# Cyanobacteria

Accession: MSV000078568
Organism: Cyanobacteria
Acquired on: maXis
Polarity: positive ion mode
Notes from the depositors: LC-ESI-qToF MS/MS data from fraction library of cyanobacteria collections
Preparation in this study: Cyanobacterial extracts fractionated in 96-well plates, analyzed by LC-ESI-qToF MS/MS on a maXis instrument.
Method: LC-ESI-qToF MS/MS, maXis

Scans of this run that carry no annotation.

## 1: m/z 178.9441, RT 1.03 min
101.0035, 100 | 98.9912, 14 | 116.0060, 13 | 101.0279, 11 | 102.9958, 10 | 137.9645, 10 | 134.9588, 9 | 139.0059, 8 | 145.9332, 8 | 101.9924, 8 | 140.0128, 8 | 168.9486, 7 | 132.0038, 7 | 135.1180, 7 | 172.0055, 7 | 158.9698, 7 | 50.0118, 6 | 135.8941, 6 | 97.9983, 6 | 101.9422, 6 | 148.9661, 6 | 162.9887, 6 | 176.9768, 6 | 146.0029, 6 | 146.9737, 6 | 157.9717, 6 | 117.0010, 5 | 140.9493, 5 | 147.0099, 5 | 152.9690, 5 | 172.0447, 5 | 117.9998, 5 | 125.9892, 5 | 105.9802, 5 | 132.9384, 5 | 162.9696, 4

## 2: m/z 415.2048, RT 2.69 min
219.0998, 100 | 237.1081, 15 | 415.2064, 12 | 357.1422, 8 | 239.0928, 8 | 216.0689, 7 | 325.0910, 7 | 166.9995, 7 | 207.0751, 7 | 219.0190, 7 | 352.2767, 7 | 133.0989, 7 | 351.1684, 7 | 141.0720, 7 | 220.1009, 7 | 317.2090, 7 | 177.0852, 6 | 241.1405, 6 | 252.9642, 6 | 122.9715, 6 | 310.9872, 6 | 332.9317, 6 | 336.1313, 6 | 377.1301, 6 | 214.9966, 6 | 299.0827, 6 | 334.9101, 6 | 353.2863, 6 | 222.1730, 6 | 250.9487, 6 | 389.2929, 6 | 374.1677, 6 | 387.0814, 6 | 395.1780, 5 | 225.1494, 5 | 272.1356, 5

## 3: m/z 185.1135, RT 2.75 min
185.1150, 100 | 159.9691, 12 | 97.9702, 10 | 139.1076, 9 | 105.0697, 7 | 166.0494, 7 | 135.0459, 7 | 95.0886, 6 | 155.1032, 6 | 158.9738, 6 | 166.0853, 6 | 128.9472, 6 | 99.0632, 6 | 141.9562, 6 | 163.9379, 6 | 126.0362, 5 | 135.9266, 5 | 144.0423, 5 | 167.0537, 5 | 133.1038, 5 | 161.0948, 5 | 107.0730, 5 | 158.0142, 5 | 120.9759, 5 | 183.0810, 5 | 128.0618, 5 | 143.9995, 5 | 135.1203, 5 | 162.0956, 5 | 175.9326, 5 | 97.0981, 5 | 154.9842, 5 | 127.0750, 5 | 132.0564, 5 | 147.1113, 5 | 168.9135, 5

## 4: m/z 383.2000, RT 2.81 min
185.1155, 100 | 186.1180, 14 | 383.2057, 13 | 219.1064, 12 | 381.1491, 10 | 109.0993, 9 | 305.1353, 8 | 167.0864, 8 | 172.0943, 8 | 261.1487, 8 | 322.2054, 8 | 197.1058, 8 | 295.1241, 7 | 285.1646, 7 | 170.0664, 7 | 342.0392, 7 | 169.1178, 7 | 223.1275, 7 | 228.1039, 7 | 288.1616, 7 | 292.0877, 7 | 184.1570, 6 | 149.0584, 6 | 163.0802, 6 | 179.0719, 6 | 267.0902, 6 | 196.1012, 6 | 240.8441, 6 | 229.1268, 6 | 261.1005, 6 | 339.1889, 6 | 142.0904, 6 | 245.1689, 6 | 343.0706, 6 | 125.0282, 5 | 167.0675, 5

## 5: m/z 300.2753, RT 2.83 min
300.2788, 100 | 219.0972, 16 | 171.1272, 11 | 239.1270, 8 | 263.7342, 7 | 200.1127, 7 | 275.1088, 7 | 257.2386, 7 | 235.1337, 7 | 204.1219, 7 | 140.1432, 6 | 144.0067, 6 | 209.1541, 6 | 188.1023, 6 | 226.1153, 6 | 238.1155, 6 | 259.0914, 6 | 235.0879, 6 | 210.1523, 6 | 271.1258, 6 | 163.1083, 6 | 227.0680, 6 | 235.1631, 6 | 221.1109, 6 | 259.1683, 5 | 284.1374, 5 | 169.1232, 5 | 223.0582, 5 | 224.0045, 5 | 239.0808, 5 | 164.0526, 5 | 237.1767, 5 | 271.0635, 5 | 103.0565, 5 | 195.0326, 5 | 226.1722, 5

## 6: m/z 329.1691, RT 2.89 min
329.1715, 100 | 271.1703, 26 | 327.2452, 13 | 309.1355, 12 | 271.2169, 10 | 177.1274, 10 | 165.0913, 10 | 175.1093, 9 | 327.1808, 9 | 309.1609, 9 | 281.0520, 9 | 207.1380, 9 | 314.2488, 9 | 160.1324, 9 | 186.0793, 9 | 327.1474, 9 | 231.1432, 9 | 289.1741, 9 | 171.1138, 8 | 177.0527, 8 | 262.0850, 8 | 271.0923, 8 | 311.1062, 8 | 97.8741, 8 | 105.0682, 8 | 247.0793, 8 | 315.1421, 8 | 225.0506, 8 | 262.0334, 8 | 291.1989, 8 | 294.2115, 8 | 133.1026, 8 | 239.1264, 8 | 249.1483, 8 | 268.1675, 8 | 169.0658, 8

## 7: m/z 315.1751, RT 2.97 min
315.1768, 100 | 237.1099, 49 | 238.1144, 9 | 313.1988, 8 | 295.1982, 7 | 101.0010, 5 | 243.1412, 4 | 204.8701, 3 | 204.1330, 3 | 224.1233, 3 | 257.1949, 3 | 310.1945, 3 | 122.1079, 3 | 279.1637, 3 | 135.0809, 3 | 240.0724, 3 | 149.1361, 3 | 147.1160, 3 | 233.1660, 3 | 296.2225, 3 | 258.1405, 3 | 276.2650, 3 | 284.0363, 3 | 300.0789, 3 | 102.9998, 3 | 152.0595, 3 | 228.9520, 3 | 287.1980, 3 | 106.9782, 2 | 190.0999, 2 | 222.1582, 2 | 253.1383, 2 | 295.2505, 2 | 222.0899, 2 | 88.8802, 2 | 162.1005, 2

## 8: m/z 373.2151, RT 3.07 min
373.2188, 100 | 371.1808, 33 | 259.1676, 16 | 109.0993, 13 | 175.1095, 11 | 131.0905, 10 | 273.1121, 10 | 276.2282, 10 | 213.1066, 9 | 168.0297, 9 | 231.8335, 9 | 235.0934, 9 | 205.0921, 9 | 238.1364, 9 | 160.0856, 9 | 370.9865, 9 | 153.0943, 8 | 198.1434, 8 | 355.0408, 8 | 196.1315, 8 | 215.1014, 8 | 121.0282, 8 | 159.0791, 8 | 285.1540, 8 | 95.0690, 8 | 248.1095, 8 | 313.0466, 8 | 346.6735, 8 | 137.0936, 8 | 176.1144, 7 | 274.1779, 7 | 335.1174, 7 | 356.1871, 7 | 241.1534, 7 | 249.1388, 7 | 300.1261, 7

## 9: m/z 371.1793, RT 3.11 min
231.1314, 100 | 283.1650, 93 | 289.1417, 91 | 369.1595, 90 | 131.0907, 67 | 277.2285, 66 | 298.0992, 66 | 147.1184, 63 | 285.1612, 63 | 109.0986, 62 | 165.0941, 62 | 155.1105, 61 | 130.0809, 59 | 351.1350, 59 | 218.9602, 55 | 223.1229, 54 | 208.1168, 53 | 288.9343, 53 | 241.1035, 52 | 264.0706, 52 | 293.2060, 52 | 319.1896, 52 | 144.0543, 51 | 217.0795, 51 | 239.1760, 51 | 368.1937, 51 | 153.0601, 49 | 189.0340, 49 | 212.0742, 49 | 233.0871, 49 | 291.1374, 49 | 105.0683, 48 | 118.0841, 48 | 239.1483, 48 | 259.1776, 48 | 261.1840, 48

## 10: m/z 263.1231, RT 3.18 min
263.1252, 100 | 261.1333, 33 | 197.1157, 18 | 107.0832, 8 | 247.1703, 7 | 261.2258, 6 | 219.0964, 5 | 126.9897, 5 | 261.0443, 5 | 223.1293, 5 | 185.0926, 5 | 200.9241, 5 | 247.1337, 5 | 123.0820, 5 | 219.1294, 5 | 163.0217, 4 | 177.1274, 4 | 192.0808, 4 | 128.0642, 4 | 146.0967, 4 | 161.0911, 4 | 245.1488, 4 | 248.1444, 4 | 200.0955, 4 | 132.0906, 4 | 205.1224, 4 | 141.0886, 4 | 146.0774, 4 | 147.0436, 4 | 181.0641, 4 | 220.1073, 4 | 164.0779, 4 | 170.1079, 4 | 189.1681, 4 | 202.1305, 4 | 129.0207, 4

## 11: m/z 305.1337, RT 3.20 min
305.1375, 100 | 247.1327, 5 | 303.1567, 5 | 245.1508, 4 | 289.1696, 4 | 153.0897, 3 | 298.1302, 3 | 133.0646, 2 | 149.0560, 2 | 219.1020, 2 | 258.1358, 2 | 278.0941, 2 | 142.9553, 2 | 205.2008, 2 | 265.1520, 2 | 98.9780, 2 | 299.1862, 2 | 238.1460, 2 | 172.0943, 2 | 207.1440, 2 | 159.0867, 2 | 220.0778, 2 | 265.0289, 2 | 286.0997, 2 | 177.0959, 2 | 209.1483, 2 | 153.1187, 2 | 189.0970, 2 | 135.0787, 2 | 204.0762, 2 | 242.1059, 2 | 149.0949, 2 | 217.0238, 2 | 257.1472, 2 | 275.0954, 2 | 287.1576, 2

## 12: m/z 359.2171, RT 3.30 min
109.1021, 100 | 359.2211, 73 | 357.1694, 34 | 189.0908, 30 | 341.2107, 30 | 127.1129, 24 | 190.0950, 17 | 161.0977, 16 | 110.1071, 10 | 357.2049, 10 | 275.2143, 9 | 187.1699, 8 | 342.2151, 8 | 271.1486, 8 | 141.0509, 8 | 112.9529, 7 | 174.0692, 7 | 164.0755, 7 | 294.1609, 7 | 128.0619, 7 | 143.0943, 7 | 203.1172, 7 | 108.9760, 7 | 143.1124, 7 | 163.1105, 7 | 195.1130, 7 | 211.1332, 7 | 216.0546, 7 | 220.9409, 7 | 341.2963, 7 | 155.1165, 6 | 176.9927, 6 | 288.9236, 6 | 201.1330, 6 | 135.0777, 6 | 153.0232, 6

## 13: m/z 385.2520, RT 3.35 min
385.2564, 100 | 305.1371, 19 | 259.2028, 9 | 160.1299, 8 | 362.7185, 8 | 338.0785, 8 | 147.0771, 8 | 212.0388, 8 | 361.1643, 8 | 221.1474, 8 | 196.1844, 7 | 308.1592, 7 | 169.0942, 7 | 186.1280, 7 | 327.2328, 7 | 206.1108, 7 | 240.0782, 7 | 257.0859, 7 | 326.1068, 7 | 162.9706, 6 | 155.0830, 6 | 219.0864, 6 | 279.1300, 6 | 383.2062, 6 | 128.0660, 6 | 183.0132, 6 | 222.1578, 6 | 105.0661, 6 | 225.0236, 6 | 226.0159, 6 | 261.1835, 6 | 309.1819, 6 | 371.1359, 6 | 275.1344, 6 | 275.2004, 6 | 280.0951, 6

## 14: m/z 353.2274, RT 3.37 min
353.2299, 100 | 209.1143, 39 | 351.2152, 22 | 307.1869, 19 | 305.1718, 18 | 180.1125, 11 | 266.1851, 11 | 264.1699, 10 | 335.2189, 10 | 207.0993, 6 | 295.1873, 5 | 210.1190, 5 | 265.1760, 5 | 306.1698, 5 | 181.1183, 4 | 267.1838, 4 | 265.1391, 4 | 334.2161, 4 | 195.0998, 3 | 336.2261, 3 | 223.1275, 3 | 179.1058, 3 | 333.2059, 3 | 191.1045, 3 | 308.1928, 3 | 237.1422, 3 | 208.1002, 3 | 277.1785, 2 | 263.1657, 2 | 253.1480, 2 | 123.0759, 2 | 159.0813, 2 | 317.2037, 2 | 236.1411, 2 | 139.0382, 2 | 309.1938, 2

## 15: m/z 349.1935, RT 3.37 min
349.1985, 100 | 305.1733, 94 | 207.0987, 54 | 279.2314, 50 | 209.1145, 41 | 333.2042, 34 | 347.1839, 30 | 347.2132, 29 | 264.1689, 23 | 210.1217, 21 | 314.1851, 20 | 237.1876, 19 | 331.1853, 19 | 261.2220, 18 | 265.1750, 18 | 280.2323, 18 | 262.1558, 17 | 307.1880, 17 | 119.0851, 16 | 191.1051, 16 | 219.1365, 15 | 288.1797, 14 | 97.0978, 14 | 135.1118, 14 | 205.1575, 14 | 221.0556, 14 | 259.0970, 13 | 151.0743, 13 | 228.9575, 12 | 179.1423, 12 | 243.1438, 12 | 261.2639, 12 | 123.1126, 12 | 253.2139, 12 | 178.1273, 12 | 317.1731, 11

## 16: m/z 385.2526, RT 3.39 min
385.2570, 100 | 113.0605, 7 | 341.2402, 7 | 288.2001, 7 | 345.1705, 6 | 363.2720, 6 | 295.1884, 6 | 107.0830, 6 | 119.0830, 6 | 265.1968, 6 | 289.1953, 6 | 326.1999, 6 | 161.0175, 6 | 317.1873, 6 | 324.2048, 6 | 195.1710, 6 | 299.1545, 6 | 327.1248, 6 | 329.1761, 6 | 367.2071, 6 | 139.1167, 6 | 263.2041, 6 | 337.6541, 6 | 158.1064, 6 | 153.0425, 5 | 219.1129, 5 | 382.2063, 5 | 179.1008, 5 | 207.1378, 5 | 259.0714, 5 | 287.1199, 5 | 291.9014, 5 | 305.1314, 5 | 201.1494, 5 | 245.0997, 5 | 285.0665, 5

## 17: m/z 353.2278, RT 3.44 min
353.2318, 100 | 307.1888, 32 | 209.1151, 21 | 335.2198, 11 | 180.1123, 8 | 308.1914, 7 | 351.2134, 6 | 266.1855, 6 | 265.1783, 4 | 210.1192, 4 | 295.1864, 3 | 195.1018, 3 | 223.1292, 2 | 207.1735, 2 | 181.1193, 2 | 281.1718, 2 | 166.0966, 1 | 179.1048, 1 | 265.1425, 1 | 305.1707, 1 | 151.0736, 1 | 247.1675, 1 | 267.1878, 1 | 237.1451, 1 | 333.2003, 1 | 333.1684, 1 | 309.1968, 1 | 109.0645, 1 | 351.2527, 1 | 338.1191, 1 | 317.2077, 1

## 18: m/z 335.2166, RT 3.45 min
335.2191, 100 | 333.1996, 70 | 333.1597, 13 | 163.0012, 10 | 139.1121, 10 | 148.0637, 9 | 233.0504, 9 | 307.1523, 9 | 316.1960, 9 | 185.1331, 9 | 213.0952, 8 | 291.1541, 8 | 235.0630, 8 | 297.1180, 8 | 114.9177, 8 | 187.1097, 8 | 279.2252, 8 | 293.2157, 8 | 137.0611, 8 | 149.0898, 8 | 190.1190, 8 | 314.1855, 8 | 151.0378, 8 | 189.1242, 8 | 197.1112, 8 | 223.1083, 8 | 235.1637, 8 | 332.1864, 8 | 239.1419, 7 | 251.0558, 7 | 299.1982, 7 | 163.0597, 7 | 265.1031, 7 | 127.0726, 7 | 132.0905, 7 | 215.1425, 7

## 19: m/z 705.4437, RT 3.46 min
375.2133, 100 | 329.1650, 26 | 376.2215, 24 | 377.2249, 23 | 379.1982, 19 | 317.1740, 18 | 353.2341, 18 | 265.1762, 17 | 231.0922, 15 | 315.1790, 15 | 266.1858, 14 | 379.2402, 14 | 357.1987, 14 | 297.1616, 13 | 703.3713, 13 | 484.2333, 12 | 313.1720, 11 | 701.4069, 11 | 573.3702, 11 | 595.3071, 11 | 201.0904, 10 | 333.1835, 10 | 353.1627, 10 | 703.2850, 10 | 367.0985, 10 | 629.2941, 10 | 702.3910, 10 | 396.2385, 10 | 211.0577, 9 | 355.1777, 9 | 109.0673, 9 | 245.0969, 9 | 249.0197, 9 | 179.0983, 9 | 354.2411, 9 | 381.1330, 9

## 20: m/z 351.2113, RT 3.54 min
351.2139, 100 | 349.1938, 20 | 264.1745, 15 | 207.0991, 14 | 293.1722, 14 | 304.1581, 12 | 303.1553, 12 | 249.1444, 11 | 305.1747, 11 | 180.1149, 9 | 233.1499, 9 | 317.2112, 7 | 171.1293, 7 | 319.2253, 7 | 189.0951, 6 | 193.1241, 6 | 227.1694, 6 | 335.2135, 6 | 246.1885, 6 | 159.1266, 6 | 193.1495, 6 | 293.2121, 6 | 334.2039, 6 | 233.0898, 6 | 235.0629, 6 | 293.1167, 6 | 253.1633, 6 | 266.1441, 6 | 207.1408, 6 | 243.1750, 6 | 307.1892, 5 | 233.1202, 5 | 348.2502, 5 | 158.0789, 5 | 235.1283, 5 | 220.1851, 5

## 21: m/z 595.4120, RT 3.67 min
309.2038, 100 | 310.2050, 27 | 311.2159, 14 | 593.1992, 13 | 398.1857, 8 | 575.2393, 7 | 288.1562, 7 | 293.2077, 7 | 157.1045, 7 | 256.9328, 7 | 249.1514, 7 | 195.1210, 7 | 583.7239, 7 | 592.2152, 7 | 181.0852, 7 | 312.2174, 7 | 343.1473, 6 | 158.9710, 6 | 209.1881, 6 | 414.1810, 6 | 486.2715, 6 | 326.1931, 6 | 147.1206, 6 | 355.1830, 6 | 518.2475, 6 | 417.1633, 6 | 575.3014, 6 | 209.1247, 5 | 593.3060, 5 | 212.8888, 5 | 247.2012, 5 | 282.1039, 5 | 530.2180, 5 | 249.0728, 5 | 262.0881, 5 | 311.1623, 5

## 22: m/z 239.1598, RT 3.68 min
239.1615, 100 | 162.9725, 20 | 181.0344, 10 | 209.1364, 10 | 135.1224, 10 | 180.9847, 10 | 123.1181, 9 | 221.1505, 9 | 190.1848, 9 | 181.1175, 8 | 210.0988, 8 | 137.0168, 8 | 119.0825, 8 | 135.0831, 7 | 162.0497, 7 | 165.0504, 7 | 166.0799, 7 | 133.1034, 7 | 215.0110, 7 | 236.1719, 7 | 219.0983, 6 | 237.1179, 6 | 161.0202, 6 | 175.1096, 6 | 225.1283, 6 | 237.2160, 6 | 153.1288, 6 | 203.9537, 6

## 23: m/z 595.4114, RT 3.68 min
309.2036, 100 | 311.2153, 30 | 310.2084, 28 | 593.1993, 16 | 352.2131, 9 | 336.2149, 9 | 195.1739, 8 | 381.2377, 7 | 367.2432, 6 | 565.3018, 6 | 108.0470, 6 | 420.2055, 6 | 429.1339, 6 | 333.1966, 5 | 454.7449, 5 | 592.3581, 5 | 134.0903, 5 | 261.1901, 5 | 316.0720, 5 | 174.0971, 5 | 207.0872, 5 | 350.2438, 5 | 291.1982, 5 | 311.1133, 5 | 355.1888, 5 | 446.6791, 5 | 311.0676, 5 | 293.2155, 5 | 329.0788, 5 | 265.1451, 4 | 107.0563, 4 | 202.1330, 4 | 249.1043, 4 | 256.2061, 4 | 560.2971, 4 | 275.1963, 4

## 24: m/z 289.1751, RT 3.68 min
195.1751, 100 | 251.2011, 20 | 252.2076, 14 | 196.1789, 12 | 224.2095, 11 | 205.2005, 8 | 223.2022, 7 | 169.1072, 7 | 233.1970, 6 | 109.0735, 6 | 177.1650, 6 | 217.1936, 6 | 125.1282, 6 | 189.0639, 6 | 45.9310, 5 | 270.2345, 5 | 234.2002, 5 | 251.7183, 5 | 123.0884, 5 | 135.1187, 5 | 111.1199, 5 | 269.2144, 5 | 179.1755, 5 | 197.1835, 5 | 215.1424, 5 | 149.1578, 5 | 220.9523, 5 | 273.2199, 5 | 105.0661, 5 | 145.0232, 5 | 159.0840, 5 | 265.0835, 4 | 287.0729, 4 | 271.1612, 4 | 207.1809, 4 | 207.2132, 4

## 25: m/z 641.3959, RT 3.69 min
355.1885, 100 | 309.2036, 86 | 356.1892, 29 | 310.2094, 16 | 443.1528, 13 | 158.9660, 12 | 222.1372, 12 | 296.8940, 12 | 531.1627, 12 | 242.1519, 12 | 307.1792, 12 | 328.8153, 12 | 567.7414, 12 | 310.9097, 11 | 353.2291, 11 | 263.1106, 11 | 127.0501, 10 | 303.1402, 10 | 357.1966, 10 | 138.1045, 10 | 209.0989, 10 | 211.1385, 10 | 283.8482, 10 | 321.2482, 10 | 345.1375, 10 | 369.1450, 10 | 321.1852, 9 | 357.1234, 9 | 156.9450, 9 | 310.1696, 9 | 365.1714, 9 | 187.1123, 9 | 228.1063, 9 | 259.1645, 9 | 265.0673, 9 | 306.1700, 9

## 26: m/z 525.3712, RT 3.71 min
309.2046, 100 | 239.1623, 59 | 310.2053, 24 | 240.1644, 11 | 350.2332, 7 | 311.2141, 7 | 307.1481, 6 | 245.1720, 5 | 485.2329, 4 | 188.1185, 4 | 419.1869, 4 | 311.1531, 4 | 464.2891, 4 | 348.1913, 4 | 241.1040, 4 | 428.7101, 4 | 125.0260, 4 | 329.1588, 4 | 267.1390, 4 | 418.6777, 4 | 174.1367, 4 | 451.2214, 4 | 482.0116, 4 | 499.2164, 4 | 213.0460, 3 | 351.1836, 3 | 182.1531, 3 | 349.1725, 3 | 355.1931, 3 | 399.2038, 3 | 522.5935, 3 | 226.9483, 3 | 225.2033, 3 | 305.1747, 3 | 305.9296, 3 | 411.2061, 3

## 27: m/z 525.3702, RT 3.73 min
309.2036, 100 | 239.1624, 43 | 310.2071, 19 | 240.1662, 10 | 125.0233, 6 | 327.2132, 5 | 311.2108, 3 | 325.1882, 3 | 148.0881, 3 | 523.2762, 3 | 301.0790, 3 | 111.0467, 3 | 509.3436, 3 | 271.0961, 3 | 380.1511, 3 | 384.7008, 3 | 151.1138, 3 | 259.1937, 2 | 213.1187, 2 | 234.0422, 2 | 251.0340, 2 | 230.0620, 2 | 269.2184, 2 | 309.0772, 2 | 361.1291, 2 | 364.0357, 2 | 371.6621, 2 | 111.1159, 2 | 136.9774, 2 | 189.0888, 2 | 217.1705, 2 | 237.9679, 2 | 373.1600, 2 | 409.2149, 2 | 172.1805, 2 | 212.0740, 2

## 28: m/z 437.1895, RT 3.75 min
437.1918, 100 | 435.2929, 25 | 319.1496, 17 | 379.1451, 15 | 240.1628, 14 | 343.1257, 12 | 215.0346, 12 | 183.1186, 12 | 338.0974, 11 | 417.3550, 11 | 219.1133, 11 | 239.1606, 11 | 177.2124, 10 | 223.1322, 10 | 431.2355, 10 | 220.9386, 10 | 261.1614, 10 | 309.7215, 10 | 199.0917, 10 | 390.0630, 9 | 259.0879, 9 | 274.1497, 9 | 140.9185, 9 | 143.0790, 9 | 376.0294, 9 | 422.3055, 9 | 163.0267, 8 | 196.1262, 8 | 225.1434, 8 | 307.0897, 8 | 317.3190, 8 | 429.0973, 8 | 158.1042, 8 | 245.1064, 8 | 255.1298, 8 | 290.7028, 8

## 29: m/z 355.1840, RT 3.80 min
355.1878, 100 | 295.1646, 14 | 312.1671, 7 | 207.1026, 7 | 297.1469, 5 | 277.1622, 5 | 297.1892, 5 | 183.1077, 4 | 117.0848, 4 | 314.1797, 4 | 326.1623, 4 | 334.6952, 4 | 353.1477, 4 | 236.1017, 4 | 240.1679, 4 | 312.2765, 4 | 257.2108, 4 | 299.1549, 4 | 353.2427, 4 | 296.1682, 4 | 315.1706, 4 | 337.1805, 4 | 109.0673, 3 | 248.1694, 3 | 263.0301, 3 | 322.2409, 3 | 113.0945, 3 | 257.0671, 3 | 272.1487, 3 | 210.1191, 3 | 211.1561, 3 | 227.0286, 3 | 237.1154, 3 | 294.1605, 3 | 186.0984, 3 | 187.1461, 3

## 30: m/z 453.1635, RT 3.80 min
239.1617, 100 | 240.1626, 13 | 453.1654, 12 | 239.1020, 4 | 341.1488, 3 | 199.1731, 3 | 187.0254, 3 | 259.1262, 3 | 451.2623, 3 | 261.0552, 3 | 225.0568, 3 | 284.9963, 3 | 409.2065, 3 | 378.1937, 3 | 241.1745, 3 | 257.1118, 3 | 220.1367, 3 | 327.1504, 3 | 420.2752, 3 | 153.1979, 3 | 310.1944, 3 | 393.7309, 3 | 236.1659, 3 | 379.1929, 3 | 151.1063, 2 | 233.0748, 2 | 308.2032, 2 | 437.1656, 2 | 199.1478, 2 | 380.9777, 2 | 419.2110, 2 | 450.3083, 2 | 237.1824, 2 | 240.0168, 2 | 285.1207, 2 | 413.2594, 2

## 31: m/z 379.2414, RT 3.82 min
379.2453, 100 | 377.1945, 18 | 377.2322, 14 | 359.2195, 11 | 319.1352, 11 | 300.9302, 9 | 237.1119, 9 | 195.1092, 9 | 329.0610, 8 | 190.0996, 8 | 275.0027, 7 | 362.1581, 7 | 103.0381, 7 | 199.1674, 7 | 319.1650, 7 | 239.1819, 7 | 155.0832, 7 | 192.1193, 7 | 145.0203, 7 | 173.0143, 7 | 178.0664, 7 | 191.1165, 7 | 249.1139, 7 | 127.0076, 6 | 131.0883, 6 | 196.1289, 6 | 203.0651, 6 | 322.3159, 6 | 349.2130, 6 | 189.0886, 6 | 257.1501, 6 | 151.0329, 6 | 201.1691, 6 | 213.2172, 6 | 308.0494, 6 | 311.1801, 6

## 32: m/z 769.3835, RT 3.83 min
437.1916, 100 | 355.1865, 27 | 438.1943, 16 | 439.1945, 11 | 356.1879, 9 | 357.1964, 8 | 373.1981, 6 | 633.7559, 5 | 262.1529, 5 | 440.1902, 5 | 207.0865, 4 | 226.0970, 4 | 287.1574, 4 | 181.1015, 4 | 353.1664, 4 | 765.3379, 4 | 397.0777, 4 | 573.1273, 4 | 580.3012, 4 | 201.1130, 4 | 229.1210, 4 | 296.9524, 4 | 315.1882, 4 | 353.1926, 4 | 630.7228, 4 | 273.1312, 4 | 351.2131, 4 | 366.0773, 4 | 403.0979, 4 | 669.7242, 4 | 767.4591, 4 | 123.0421, 4 | 192.1082, 4 | 437.9607, 4 | 552.1445, 4 | 189.1242, 4

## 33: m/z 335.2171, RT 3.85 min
335.2197, 100 | 255.1760, 31 | 333.2029, 18 | 149.0979, 12 | 245.1938, 10 | 259.1516, 10 | 94.0742, 10 | 213.1666, 10 | 308.1610, 9 | 225.0446, 9 | 134.0741, 9 | 257.1737, 9 | 268.1170, 9 | 242.1612, 9 | 135.0831, 8 | 240.1400, 8 | 272.1747, 8 | 199.1504, 8 | 256.1860, 8 | 315.2021, 8 | 315.2268, 8 | 119.0848, 7 | 192.9393, 7 | 208.1238, 7 | 105.0722, 7 | 173.1425, 7 | 333.0149, 7 | 129.0522, 7 | 273.9144, 7 | 210.1016, 7 | 225.1312, 7 | 245.1186, 7 | 193.9829, 7 | 273.1343, 7 | 263.1267, 6 | 186.1013, 6

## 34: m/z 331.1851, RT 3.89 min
331.1869, 100 | 329.1698, 19 | 255.1751, 14 | 251.1600, 9 | 231.1069, 7 | 292.9532, 7 | 141.0683, 7 | 237.1577, 7 | 306.6745, 7 | 215.1428, 6 | 261.1451, 6 | 329.2254, 6 | 149.1019, 6 | 211.1559, 6 | 264.1738, 6 | 313.1773, 6 | 125.0993, 6 | 133.1034, 6 | 233.0382, 6 | 256.1583, 6 | 294.1842, 6 | 235.1728, 5 | 268.0958, 5 | 133.0644, 5 | 257.0733, 5 | 259.1677, 5 | 267.9459, 5 | 194.1132, 5 | 265.0673, 5 | 278.1070, 5 | 159.1166, 5 | 187.1178, 5 | 202.1359, 5 | 239.1356, 5 | 130.0716, 5 | 147.0796, 5

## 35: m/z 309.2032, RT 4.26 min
291.1950, 100 | 292.1977, 20 | 223.1332, 15 | 125.0994, 6 | 273.1833, 6 | 293.1980, 6 | 277.1778, 5 | 107.0488, 4 | 129.0704, 4 | 307.1965, 4 | 143.0861, 4 | 224.1351, 3 | 137.0635, 3 | 119.0861, 3 | 171.1008, 3 | 245.2002, 3 | 197.8188, 3 | 189.1078, 3 | 97.0313, 3 | 135.1202, 3 | 181.0560, 3 | 278.2134, 3 | 161.1112, 3 | 147.0835, 2 | 149.1026, 2 | 97.1019, 2 | 275.2021, 2 | 186.9192, 2 | 217.1204, 2 | 110.1049, 2 | 145.0993, 2 | 175.1123, 2 | 231.1389, 2 | 261.1485, 2 | 133.0716, 2 | 191.1082, 2

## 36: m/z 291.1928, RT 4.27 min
291.1935, 100 | 289.1754, 46 | 105.0703, 14 | 160.1327, 7 | 217.1966, 6 | 223.1298, 6 | 107.0507, 6 | 157.1022, 6 | 275.1954, 6 | 102.0948, 6 | 137.0611, 6 | 233.1507, 5 | 147.0845, 5 | 277.1829, 5 | 110.1027, 5 | 273.1829, 5 | 55.0474, 5 | 108.0885, 5 | 139.1074, 5 | 232.9532, 5 | 131.0858, 5 | 153.9476, 5 | 98.0593, 5 | 178.9971, 5 | 226.1598, 5 | 273.9607, 5 | 229.9889, 5 | 117.0741, 4 | 163.1486, 4 | 259.2031, 4 | 171.0930, 4 | 126.9896, 4 | 236.1322, 4 | 274.1913, 4 | 289.1371, 4 | 161.0177, 4

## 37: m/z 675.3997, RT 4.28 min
349.1977, 100 | 350.2036, 29 | 351.1497, 17 | 317.1629, 13 | 365.1689, 10 | 197.1335, 9 | 654.3773, 9 | 364.1530, 9 | 672.2864, 8 | 533.3210, 8 | 371.1796, 8 | 351.2914, 7 | 364.2518, 7 | 407.2883, 7 | 383.1717, 7 | 335.1359, 7 | 339.1079, 7 | 205.1236, 7 | 355.2152, 7 | 113.0966, 7 | 387.1635, 7 | 255.1084, 6 | 321.1842, 6 | 493.2750, 6 | 354.1737, 6 | 357.1684, 6 | 399.1955, 6 | 441.1569, 6 | 471.1494, 6 | 255.1783, 6 | 367.0909, 6 | 419.1212, 6 | 304.9693, 6 | 434.2741, 6 | 263.1269, 5 | 400.9231, 5

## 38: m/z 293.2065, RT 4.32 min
293.2098, 100 | 277.1820, 21 | 291.1947, 12 | 160.1349, 11 | 231.1768, 9 | 137.1312, 8 | 158.1168, 8 | 278.1807, 8 | 131.0862, 7 | 274.2180, 6 | 144.0759, 6 | 147.1126, 6 | 278.2130, 6 | 129.0728, 6 | 179.1811, 6 | 126.0004, 5 | 241.1944, 5 | 165.1607, 5 | 148.0880, 5 | 197.1337, 5 | 135.1134, 5 | 275.2032, 5 | 57.0710, 5 | 137.0611, 5 | 193.1221, 5 | 263.1950, 5 | 185.1360, 5 | 117.0720, 5 | 125.0995, 5 | 178.1250, 5 | 181.0910, 5 | 231.2132, 5 | 107.0832, 5 | 259.1457, 5 | 276.1956, 5 | 161.1316, 4

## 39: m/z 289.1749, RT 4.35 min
289.1774, 100 | 181.0987, 10 | 265.0414, 10 | 140.1103, 9 | 102.1008, 9 | 277.2216, 9 | 177.0109, 8 | 243.9796, 8 | 136.0819, 8 | 199.0663, 8 | 134.9906, 8 | 219.0866, 8 | 193.1578, 8 | 217.1925, 8 | 245.1280, 8 | 149.0971, 7 | 160.1249, 7 | 189.9955, 7 | 245.1841, 7 | 177.0851, 7 | 220.9286, 7 | 273.1768, 7 | 171.1346, 7 | 149.1335, 7 | 222.9804, 7 | 275.0950, 7 | 119.0831, 6 | 144.9825, 6 | 195.1767, 6 | 231.1826, 6 | 287.1647, 5

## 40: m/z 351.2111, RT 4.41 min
351.2140, 100 | 349.1882, 26 | 349.2383, 14 | 291.2150, 10 | 274.0330, 10 | 329.1509, 10 | 333.1747, 10 | 163.1460, 9 | 341.1852, 9 | 151.0499, 9 | 243.1656, 9 | 320.3784, 8 | 246.0511, 8 | 309.2169, 8 | 292.1838, 8 | 325.9488, 8 | 220.9226, 7 | 349.1506, 7 | 293.0928, 7 | 293.1984, 7 | 195.0989, 7 | 349.0603, 7 | 230.1548, 7 | 266.0564, 6 | 291.0656, 6 | 336.2769, 6 | 233.1597, 6 | 349.2760, 6 | 179.1008, 6 | 238.0457, 6 | 317.2162, 6 | 305.1328, 5
